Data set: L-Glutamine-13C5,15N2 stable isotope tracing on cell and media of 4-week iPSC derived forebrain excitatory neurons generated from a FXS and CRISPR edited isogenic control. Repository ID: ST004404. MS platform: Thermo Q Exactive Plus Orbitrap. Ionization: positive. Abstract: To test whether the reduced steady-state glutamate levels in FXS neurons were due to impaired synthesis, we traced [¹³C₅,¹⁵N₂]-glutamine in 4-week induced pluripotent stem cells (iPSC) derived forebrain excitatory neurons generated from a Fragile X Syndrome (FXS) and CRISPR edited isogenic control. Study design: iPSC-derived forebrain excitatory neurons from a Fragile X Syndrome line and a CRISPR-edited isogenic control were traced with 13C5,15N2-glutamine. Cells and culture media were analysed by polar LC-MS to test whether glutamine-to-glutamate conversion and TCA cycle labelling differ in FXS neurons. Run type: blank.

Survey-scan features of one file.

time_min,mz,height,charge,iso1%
8.68,122.060,5.6e4,-,-
8.68,123.067,5.2e4,-,-
8.71,422.127,4.2e5,-,-
8.71,147.078,1.5e5,-,-
8.71,247.140,1.1e5,-,-
8.71,148.133,9.4e4,-,-
8.71,214.099,9.0e4,-,-
8.71,400.145,8.9e4,-,-
8.71,291.155,7.7e4,-,-
8.73,159.076,3.1e5,-,-
8.73,509.175,2.8e5,-,-
8.73,259.140,2.2e5,-,-
8.73,176.103,2.2e5,-,-
8.73,704.288,1.5e5,-,-
8.73,500.175,1.3e5,-,-
8.73,281.122,9.8e4,-,-
8.73,214.059,8.1e4,-,-
8.73,202.108,7.9e4,-,-
8.73,367.121,7.6e4,-,-
8.73,189.994,5.2e4,-,-
8.73,290.269,4.4e4,-,-
8.76,277.062,7.9e5,-,-
8.76,284.164,4.9e5,-,-
8.76,453.208,2.3e5,-,-
8.76,515.183,2.2e5,-,-
8.76,339.102,1.2e5,-,-
8.76,373.158,1.1e5,-,-
8.76,163.098,6.5e4,-,-
8.76,262.128,6.0e4,-,-
8.76,269.211,5.1e4,-,-
8.78,478.193,1.5e5,-,-
8.78,182.022,8.7e4,-,-
8.78,228.196,8.4e4,-,-
8.80,156.102,1.1e5,-,-
8.80,106.053,8.0e4,-,-
8.83,88.113,2.8e5,-,-
8.83,375.143,1.3e5,-,-
8.83,250.148,8.2e4,-,-
8.83,192.102,7.0e4,-,-
8.83,281.164,6.4e4,-,-
8.83,188.092,6.4e4,-,-
8.83,74.099,5.8e4,-,-
8.83,202.098,5.2e4,-,-
8.83,286.958,5.0e4,-,-
8.85,253.023,7.9e4,-,-
8.85,459.110,7.4e4,-,-
8.88,316.127,2.9e5,-,-
8.88,165.051,1.1e5,-,-
8.88,597.248,1.0e5,-,-
8.88,179.118,7.9e4,-,-
8.88,387.087,7.8e4,-,-
8.88,400.244,7.2e4,-,-
8.88,133.076,6.8e4,-,-
8.88,228.123,6.2e4,-,-
8.88,75.094,4.8e4,-,-
8.90,445.094,1.6e5,-,-
8.90,138.091,9.4e4,-,-
8.90,708.510,7.0e4,-,-
8.90,338.109,5.5e4,-,-
8.90,177.102,4.6e4,-,-
8.92,128.954,7.8e5,-,-
8.92,298.116,9.6e4,-,-
8.92,161.092,8.7e4,-,-
8.92,156.991,7.6e4,-,-
8.92,168.113,4.9e4,-,-
8.92,126.111,4.6e4,-,-
8.95,144.928,2.1e5,-,-
8.95,137.984,7.8e4,-,-
8.95,267.045,5.2e4,-,-
8.95,202.922,4.9e4,-,-
8.95,147.055,3.9e4,-,-
8.95,211.108,3.8e4,-,-
8.97,108.081,7.1e4,-,-
8.97,166.123,4.4e4,-,-
8.97,220.108,4.4e4,-,-
8.97,142.142,4.0e4,-,-
9.00,190.050,9.1e4,-,-
9.00,365.207,5.2e4,-,-
9.00,172.112,4.7e4,-,-
9.00,326.280,4.7e4,-,-
9.00,234.918,4.6e4,-,-
9.00,238.118,4.0e4,-,-
9.00,97.029,3.9e4,-,-
9.00,167.090,3.5e4,-,-
9.02,114.092,9.8e5,-,-
9.02,122.007,1.6e5,-,-
9.02,198.087,9.1e4,-,-
9.02,214.099,6.0e4,-,-
9.02,163.033,5.3e4,-,-
9.02,94.046,4.9e4,-,-
9.02,159.100,4.4e4,-,-
9.02,197.008,4.4e4,-,-
9.02,335.156,4.1e4,-,-
9.05,172.072,1.6e5,-,-
9.05,382.082,6.2e4,-,-
9.05,91.095,5.9e4,-,-
9.05,128.144,5.9e4,-,-
9.07,311.958,6.2e4,-,-
9.07,244.085,6.0e4,-,-
9.07,163.087,5.0e4,-,-
9.09,235.996,3.8e5,-,-
9.09,188.092,5.3e4,-,-
9.09,130.098,4.9e4,-,-
9.09,255.009,4.8e4,-,-
9.09,185.165,4.6e4,-,-
9.09,204.087,4.6e4,-,-
9.09,175.108,4.2e4,-,-
9.12,100.022,8.5e4,-,-
9.12,296.055,8.0e4,-,-
9.12,333.165,7.6e4,-,-
9.12,418.111,7.4e4,-,-
9.12,373.158,5.9e4,-,-
9.12,403.021,5.6e4,-,-
9.12,184.097,4.6e4,-,-
9.12,87.045,4.5e4,-,-
9.12,238.180,3.8e4,-,-
9.14,257.978,1.4e5,-,-
9.14,277.010,6.7e4,-,-
9.14,309.227,5.9e4,-,-
9.17,156.070,1.3e5,-,-
9.17,439.975,8.2e4,-,-
9.17,633.271,7.9e4,-,-
9.17,251.970,6.9e4,-,-
9.17,74.099,6.7e4,-,-
9.17,156.066,5.0e4,-,-
9.17,185.128,4.8e4,-,-
9.17,117.139,4.4e4,-,-
9.17,123.067,4.2e4,-,-
9.19,114.092,9.8e5,-,-
9.19,146.027,5.1e5,-,-
9.19,388.181,1.4e5,-,-
9.19,174.113,7.7e4,-,-
9.19,331.003,7.5e4,-,-
9.19,275.976,5.9e4,-,-
9.21,289.976,1.4e5,-,-
9.21,187.144,5.8e4,-,-
9.21,112.040,5.0e4,-,-
9.21,527.158,4.1e4,-,-
9.24,156.071,1.0e5,-,-
9.24,280.169,9.6e4,-,-
9.24,306.977,8.3e4,-,-
9.24,143.118,8.2e4,-,-
9.24,655.252,5.1e4,-,-
9.24,237.164,4.9e4,-,-
9.24,290.269,4.9e4,-,-
9.24,457.038,4.6e4,-,-
9.24,178.036,4.6e4,-,-
9.24,203.184,4.5e4,-,-
9.24,214.082,4.4e4,-,-
9.24,270.148,3.9e4,-,-
9.24,341.115,3.8e4,-,-
9.26,263.013,7.0e5,-,-
9.26,411.197,1.3e5,-,-
9.26,304.027,1.1e5,-,-
9.26,278.987,8.7e4,-,-
9.26,265.009,7.2e4,-,-
9.26,164.082,4.1e4,-,-
9.29,215.114,3.8e5,-,-
9.29,284.995,3.5e5,-,-
9.29,249.045,2.4e5,-,-
9.29,285.021,1.1e5,-,-
9.29,288.979,8.9e4,-,-
9.29,271.027,7.1e4,-,-
9.29,326.009,6.9e4,-,-
9.29,236.164,6.2e4,-,-
9.29,365.207,4.0e4,-,-
9.31,353.192,2.8e5,-,-
9.31,184.133,4.4e4,-,-
9.31,212.106,4.3e4,-,-
9.34,232.141,5.7e4,-,-
9.34,383.217,5.3e4,-,-
9.36,114.092,9.6e5,-,-
9.36,84.081,7.0e5,-,-
9.36,353.155,1.1e5,-,-
9.36,132.056,5.7e4,-,-
9.36,186.149,4.4e4,-,-
9.36,168.123,4.3e4,-,-
9.38,124.041,2.1e5,-,-
9.38,233.087,1.3e5,-,-
9.38,661.287,1.1e5,-,-
9.38,278.248,9.1e4,-,-
9.38,271.114,8.1e4,-,-
9.38,208.118,7.8e4,-,-
9.38,353.117,5.9e4,-,-
9.38,163.087,4.5e4,-,-
9.38,351.176,4.1e4,-,-
9.41,273.144,5.8e5,-,-
9.41,542.235,4.9e5,1,21
9.41,520.253,4.0e5,1,19
9.41,189.123,3.2e5,-,-
9.41,455.185,1.8e5,-,-
9.41,552.256,1.4e5,-,-
9.41,227.079,1.0e5,-,-
9.41,530.274,8.9e4,-,-
9.41,433.179,8.2e4,-,-
9.41,413.139,7.6e4,-,-
9.41,234.185,7.1e4,-,-
9.41,233.075,6.0e4,-,-
9.41,317.151,4.8e4,-,-
9.41,82.053,4.6e4,-,-
9.41,255.134,4.3e4,-,-
9.43,252.119,1.7e5,-,-
9.43,225.123,1.2e5,-,-
9.43,417.376,1.1e5,-,-
9.43,369.103,9.2e4,-,-
9.43,168.113,6.3e4,-,-
9.43,170.129,6.3e4,-,-
9.43,375.099,5.8e4,-,-
9.43,208.170,4.8e4,-,-
9.43,122.060,4.7e4,-,-
9.46,84.081,8.1e5,1,7
9.46,353.129,6.2e5,1,14
9.46,309.180,6.6e4,-,-
9.48,74.061,8.2e5,-,-
9.48,375.111,1.5e5,-,-
9.48,262.049,1.0e5,-,-
9.48,445.164,8.0e4,-,-
9.48,165.071,7.2e4,-,-
9.48,186.112,6.5e4,-,-
9.48,186.961,6.1e4,-,-
9.48,286.310,6.0e4,-,-
9.48,164.092,5.6e4,-,-
9.48,185.184,4.6e4,-,-
9.48,275.160,4.6e4,-,-
9.48,405.199,4.4e4,-,-
9.50,70.066,3.4e5,-,-
9.50,218.125,8.7e4,-,-
9.50,178.086,7.1e4,-,-
9.50,122.097,6.8e4,-,-
9.50,326.280,6.3e4,-,-
9.50,300.645,5.1e4,-,-
9.50,187.144,4.8e4,-,-
9.50,328.296,4.8e4,-,-
9.53,331.136,8.1e4,-,-
9.53,209.059,7.5e4,-,-
9.53,215.139,7.3e4,-,-
9.53,453.343,6.4e4,-,-
9.53,153.066,6.0e4,-,-
9.55,84.081,6.5e5,-,-
9.55,203.053,1.1e5,-,-
9.55,115.050,7.1e4,-,-
9.55,600.283,7.0e4,-,-
9.55,81.070,6.3e4,-,-
9.55,150.091,6.1e4,-,-
9.55,147.085,4.9e4,-,-
9.58,105.104,5.3e5,-,-
9.58,82.014,7.9e4,-,-
9.58,95.086,7.1e4,-,-
9.58,129.055,6.2e4,-,-
9.58,228.123,5.2e4,-,-
9.60,144.048,6.1e5,-,-
9.60,244.066,1.3e5,-,-
9.60,243.032,1.2e5,-,-
9.60,285.093,9.9e4,-,-
9.60,79.042,8.9e4,-,-
9.60,156.084,7.2e4,-,-
9.60,145.934,6.6e4,-,-
9.62,104.100,5.1e5,-,-
9.62,104.097,3.6e5,-,-
9.62,104.141,3.4e5,-,-
9.62,131.082,1.7e5,-,-
9.62,186.944,1.2e5,-,-
9.62,200.041,8.6e4,-,-
9.62,366.063,8.4e4,-,-
9.62,241.085,6.6e4,-,-
9.62,259.190,6.0e4,-,-
9.65,104.113,4.9e5,-,-
9.65,149.023,4.2e5,-,-
9.65,447.048,3.6e5,-,-
9.65,349.037,2.7e5,-,-
9.65,441.040,1.6e5,-,-
9.65,182.084,1.2e5,-,-
9.65,214.099,8.5e4,-,-
9.65,279.093,8.3e4,-,-
9.65,267.064,8.2e4,-,-
9.65,582.273,7.8e4,-,-
9.65,188.128,7.3e4,-,-
9.65,154.123,6.7e4,-,-
9.65,106.053,6.5e4,-,-
9.65,163.033,6.1e4,-,-
9.65,226.936,6.0e4,-,-
9.65,117.066,5.7e4,-,-
9.65,155.107,5.6e4,-,-
9.65,367.063,4.6e4,-,-
9.67,385.073,8.3e5,1,14
9.67,140.053,1.6e5,-,-
9.67,469.030,9.6e4,-,-
9.67,263.067,6.2e4,-,-
9.67,161.128,6.1e4,-,-
9.67,87.056,5.3e4,-,-
9.70,96.081,9.4e5,-,-
9.70,123.075,3.0e5,-,-
9.70,239.070,2.1e5,-,-
9.70,295.150,2.1e5,-,-
9.70,391.284,1.1e5,-,-
9.70,268.177,7.7e4,-,-
9.70,393.000,7.5e4,-,-
9.70,179.118,7.4e4,-,-
9.70,85.029,6.2e4,-,-
9.70,188.092,6.0e4,-,-
9.70,133.079,5.3e4,-,-
9.72,527.158,1.0e5,-,-
9.72,185.165,5.5e4,-,-
9.74,120.972,1.2e5,-,-
9.74,316.127,9.8e4,-,-
9.74,161.096,8.3e4,-,-
9.74,286.238,7.7e4,-,-
9.74,206.067,6.3e4,-,-
9.77,137.984,8.7e4,-,-
9.77,252.993,7.2e4,-,-
9.77,324.217,6.5e4,-,-
9.79,81.045,4.4e5,-,-
9.79,173.129,2.5e5,-,-
9.79,124.112,9.0e4,-,-
9.79,175.123,8.1e4,-,-
9.79,228.171,6.7e4,-,-
9.82,83.061,7.9e5,-,-
9.82,265.126,2.0e5,-,-
9.82,152.082,1.1e5,-,-
9.82,220.133,9.3e4,-,-
9.82,126.111,8.8e4,-,-
9.82,165.071,8.2e4,-,-
9.84,129.055,8.9e4,-,-
9.84,167.154,7.8e4,-,-
9.84,186.112,7.0e4,-,-
9.89,81.045,6.4e5,-,-
9.89,695.318,4.2e5,-,-
9.89,337.211,3.9e5,-,-
9.89,381.135,3.1e5,-,-
9.89,337.138,3.1e5,-,-
9.89,381.123,1.4e5,-,-
9.89,689.293,1.4e5,-,-
9.89,515.182,9.4e4,-,-
9.89,83.086,9.3e4,-,-
9.89,169.134,9.0e4,-,-
9.91,441.145,1.0e6,-,-
9.91,84.292,5.1e5,-,-
9.91,341.164,4.6e5,-,-
9.91,673.336,4.3e5,1,32
9.91,139.098,4.3e5,-,-
9.91,319.161,2.8e5,-,-
9.91,362.171,2.3e5,-,-
9.91,375.128,2.2e5,-,-
9.91,123.068,1.7e5,-,-
9.91,415.149,1.5e5,-,-
9.91,515.208,1.2e5,-,-
9.91,158.093,1.0e5,-,-
9.91,239.128,6.2e4,-,-
9.94,363.167,8.1e5,1,13
9.94,266.109,4.3e5,-,-
9.94,257.161,2.9e5,-,-
9.94,163.098,2.8e5,-,-
9.94,440.149,2.6e5,-,-
9.94,252.119,1.1e5,-,-
9.94,113.030,9.3e4,-,-
9.94,101.060,6.2e4,-,-
9.94,85.028,6.1e4,-,-
9.96,70.066,4.8e5,-,-
9.96,265.097,3.0e5,-,-
9.96,667.311,2.2e5,-,-
9.96,275.171,2.1e5,-,-
9.96,326.663,1.6e5,-,-
9.96,234.134,1.6e5,-,-
9.96,128.107,1.4e5,-,-
9.96,94.046,1.1e5,-,-
9.96,84.543,7.2e4,-,-
9.98,548.259,7.8e5,1,26
9.98,327.162,4.5e5,2,44
9.98,256.118,2.8e5,-,-
9.98,156.113,1.4e5,-,-
9.98,176.116,1.1e5,-,-
9.98,168.113,9.6e4,-,-
9.98,187.108,8.1e4,-,-
10.01,273.144,9.9e5,1,15
10.01,189.123,7.9e5,-,-
10.01,130.086,7.6e5,-,-
10.01,292.139,3.4e5,-,-
10.01,114.103,3.0e5,-,-
10.01,172.097,3.0e5,-,-
10.01,558.280,2.8e5,-,-
10.01,337.132,2.8e5,-,-
10.01,353.155,2.3e5,-,-
10.01,386.206,1.9e5,-,-
10.01,617.323,1.7e5,-,-
10.01,77.291,1.2e5,-,-
10.01,274.129,1.1e5,-,-
10.01,343.191,9.6e4,-,-
10.01,236.164,8.5e4,-,-
10.01,682.305,7.9e4,-,-
10.01,255.134,7.6e4,-,-
10.01,182.093,6.4e4,-,-
10.01,85.029,5.9e4,-,-
10.01,143.118,5.4e4,-,-
10.03,639.307,6.0e5,1,32
10.03,70.065,3.7e5,-,-
10.03,335.162,2.2e5,-,-
10.03,530.274,2.1e5,-,-
10.03,212.128,2.0e5,-,-
10.03,413.139,1.9e5,-,-
10.03,246.133,1.9e5,-,-
